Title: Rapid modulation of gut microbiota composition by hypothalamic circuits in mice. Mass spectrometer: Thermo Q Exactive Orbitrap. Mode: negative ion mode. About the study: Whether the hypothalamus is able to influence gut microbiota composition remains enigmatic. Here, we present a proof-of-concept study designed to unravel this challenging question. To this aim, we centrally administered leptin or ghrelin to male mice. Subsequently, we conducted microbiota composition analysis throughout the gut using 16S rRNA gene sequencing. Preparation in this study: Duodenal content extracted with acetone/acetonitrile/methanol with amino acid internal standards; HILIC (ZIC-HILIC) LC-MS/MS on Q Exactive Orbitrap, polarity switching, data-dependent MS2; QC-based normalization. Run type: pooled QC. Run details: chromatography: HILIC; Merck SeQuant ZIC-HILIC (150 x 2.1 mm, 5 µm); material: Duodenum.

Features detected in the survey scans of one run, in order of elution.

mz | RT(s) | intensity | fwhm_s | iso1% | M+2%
71.0139 | 1742 | 3.0e5 | 122 | - | -
132.9556 | 1742 | 1.1e5 | 42 | - | -
128.0115 | 1742 | 3.0e4 | 58 | - | -
193.8549 | 1745 | 7.6e4 | 116 | - | -
192.8563 | 1745 | 5.0e4 | 32 | - | -
160.8374 | 1745 | 4.9e4 | 26 | - | -
162.8471 | 1745 | 4.6e4 | 16 | - | -
194.0829 | 1745 | 2.2e4 | 22 | - | -
90.9814 | 1749 | 2.2e5 | 32 | - | -
127.8713 | 1749 | 5.4e4 | 51 | - | -
417.8725 | 1749 | 3.5e4 | 19 | - | -
150.0319 | 1749 | 2.4e4 | 42 | - | -
159.8462 | 1752 | 1.1e5 | 145 | - | -
221.8427 | 1752 | 8.6e4 | 119 | - | -
91.0162 | 1752 | 6.9e4 | 19 | - | -
201.9067 | 1752 | 3.9e4 | 150 | - | -
193.0514 | 1752 | 3.4e4 | 61 | - | -
122.9770 | 1752 | 3.4e4 | 106 | - | -
229.0895 | 1752 | 3.2e4 | 54 | - | -
151.0411 | 1752 | 2.6e4 | 16 | - | -
166.8339 | 1755 | 3.1e5 | 173 | - | -
172.8688 | 1755 | 1.9e5 | 160 | - | -
162.8331 | 1755 | 6.5e4 | 84 | - | -
90.9924 | 1755 | 6.5e4 | 48 | - | -
246.9272 | 1755 | 3.8e4 | 93 | - | -
129.9375 | 1755 | 3.6e4 | 171 | - | -
169.0153 | 1755 | 3.3e4 | 48 | - | -
120.9292 | 1755 | 2.9e4 | 68 | - | -
62.0013 | 1755 | 2.4e4 | 74 | - | -
182.9818 | 1758 | 4.0e5 | 113 | - | -
220.8736 | 1758 | 1.0e5 | 154 | - | -
160.8362 | 1758 | 6.8e4 | 125 | - | -
261.8129 | 1758 | 5.9e4 | 112 | - | -
146.9611 | 1758 | 5.9e4 | 29 | - | -
278.8572 | 1758 | 4.7e4 | 77 | - | -
210.9693 | 1758 | 3.4e4 | 78 | - | -
160.8802 | 1758 | 3.4e4 | 58 | - | -
143.0362 | 1758 | 2.6e4 | 51 | - | -
279.9606 | 1758 | 2.4e4 | 42 | - | -
63.9925 | 1761 | 1.1e5 | 32 | - | -
280.8539 | 1761 | 4.3e4 | 161 | - | -
174.8659 | 1761 | 4.2e4 | 93 | - | -
202.9297 | 1761 | 3.7e4 | 70 | - | -
222.8962 | 1761 | 3.6e4 | 58 | - | -
123.9033 | 1761 | 2.7e4 | 36 | - | -
182.9827 | 1765 | 4.3e5 | 52 | - | -
191.0202 | 1765 | 3.3e4 | 129 | - | -
185.8964 | 1765 | 3.3e4 | 139 | - | -
262.9373 | 1765 | 2.5e4 | 61 | - | -
338.8128 | 1765 | 2.5e4 | 32 | - | -
91.0198 | 1768 | 5.5e4 | 35 | - | -
119.9500 | 1768 | 5.1e4 | 55 | - | -
160.8501 | 1768 | 4.5e4 | 45 | - | -
219.8459 | 1771 | 1.1e5 | 141 | - | -
112.9908 | 1771 | 8.4e4 | 84 | - | -
162.8951 | 1771 | 6.3e4 | 16 | - | -
146.9731 | 1771 | 6.1e4 | 42 | - | -
255.0872 | 1771 | 5.3e4 | 54 | - | -
229.9375 | 1771 | 3.7e4 | 133 | - | -
339.9273 | 1774 | 3.7e4 | 35 | - | -
147.9715 | 1774 | 3.2e4 | 29 | - | -
253.8346 | 1774 | 2.4e4 | 29 | - | -
92.0106 | 1777 | 4.9e4 | 29 | - | -
176.8440 | 1777 | 3.2e4 | 29 | - | -
201.0777 | 1777 | 2.5e4 | 26 | - | -
164.9948 | 1777 | 2.4e4 | 36 | - | -
133.9966 | 1781 | 2.9e4 | 26 | - | -
140.9873 | 1784 | 1.6e5 | 75 | - | -
112.9828 | 1784 | 7.3e4 | 106 | - | -
166.8375 | 1784 | 4.5e4 | 146 | - | -
149.0479 | 1784 | 2.7e4 | 62 | - | -
90.9812 | 1787 | 2.0e5 | 26 | - | -
90.9874 | 1787 | 4.5e4 | 61 | - | -
215.8773 | 1787 | 3.8e4 | 100 | - | -
168.8332 | 1787 | 3.3e4 | 62 | - | -
158.0834 | 1787 | 2.3e4 | 20 | - | -
183.0004 | 1790 | 1.3e5 | 74 | - | -
63.9925 | 1790 | 8.7e4 | 52 | - | -
134.9770 | 1790 | 4.1e4 | 145 | - | -
154.9198 | 1790 | 2.5e4 | 23 | - | -
145.0630 | 1790 | 2.2e4 | 55 | - | -
182.0102 | 1790 | 2.1e4 | 36 | - | -
82.9724 | 1794 | 4.3e5 | 97 | - | -
183.0112 | 1794 | 3.1e4 | 65 | - | -
158.0581 | 1794 | 2.5e4 | 36 | - | -
204.9325 | 1794 | 2.4e4 | 33 | - | -
132.9867 | 1794 | 1.9e4 | 16 | - | -
90.9818 | 1797 | 1.8e5 | 23 | - | -
137.0004 | 1797 | 4.1e4 | 100 | - | -
136.8957 | 1797 | 3.8e4 | 91 | - | -
263.9549 | 1797 | 3.2e4 | 52 | - | -
229.0893 | 1797 | 3.0e4 | 29 | - | -
128.9304 | 1797 | 2.9e4 | 20 | - | -
110.0372 | 1797 | 2.4e4 | 39 | - | -
112.9545 | 1797 | 2.3e4 | 113 | - | -
183.0052 | 1800 | 1.3e5 | 119 | - | -
183.0576 | 1800 | 5.5e4 | 49 | - | -
191.1083 | 1800 | 3.5e4 | 107 | - | -
130.9936 | 1800 | 3.0e4 | 55 | - | -
222.9031 | 1800 | 2.9e4 | 19 | - | -
